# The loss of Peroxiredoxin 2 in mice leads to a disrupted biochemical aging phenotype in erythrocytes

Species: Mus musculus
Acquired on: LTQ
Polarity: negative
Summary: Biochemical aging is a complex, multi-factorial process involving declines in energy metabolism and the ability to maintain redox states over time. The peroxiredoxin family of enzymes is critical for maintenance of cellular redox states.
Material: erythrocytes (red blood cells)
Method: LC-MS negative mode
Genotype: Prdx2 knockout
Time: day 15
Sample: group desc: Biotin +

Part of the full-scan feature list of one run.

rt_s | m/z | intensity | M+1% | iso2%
244 | 386.2 | 1.4e3 | - | -
244 | 549.4 | 1.4e3 | - | -
244 | 759.4 | 1.4e3 | 75 | -
244 | 370.0 | 1.4e3 | - | -
244 | 593.4 | 1.4e3 | - | -
244 | 258.3 | 1.3e3 | - | -
244 | 434.4 | 1.3e3 | - | -
244 | 682.5 | 1.2e3 | - | -
244 | 752.6 | 1.1e3 | - | -
244 | 428.9 | 1.1e3 | - | -
244 | 517.8 | 1.1e3 | - | -
244 | 306.3 | 1.1e3 | - | -
244 | 533.2 | 1.1e3 | - | -
244 | 712.3 | 1.0e3 | 55 | -
244 | 582.6 | 1.0e3 | - | -
244 | 388.6 | 1.0e3 | - | -
244 | 583.9 | 1.0e3 | - | -
244 | 404.3 | 9.7e2 | - | -
244 | 613.3 | 9.4e2 | - | -
244 | 587.7 | 1.1e4 | - | -
244 | 314.9 | 1.1e4 | - | -
244 | 253.1 | 7.9e3 | - | -
244 | 203.2 | 5.2e3 | - | -
244 | 589.7 | 4.4e3 | 9 | -
244 | 190.3 | 3.4e3 | - | -
244 | 192.2 | 2.8e3 | - | -
244 | 176.1 | 2.2e3 | - | -
244 | 373.4 | 2.0e3 | - | -
244 | 479.6 | 1.5e3 | - | -
244 | 776.6 | 1.4e3 | - | -
244 | 402.9 | 1.3e3 | - | -
244 | 110.2 | 1.3e3 | - | -
244 | 355.0 | 1.2e3 | - | -
244 | 738.4 | 1.1e3 | - | -
244 | 428.1 | 1.1e3 | - | -
244 | 544.1 | 9.6e2 | - | -
244 | 350.5 | 3.1e3 | - | -
244 | 416.8 | 2.5e3 | - | -
244 | 632.2 | 2.3e3 | - | -
244 | 154.2 | 2.3e3 | - | -
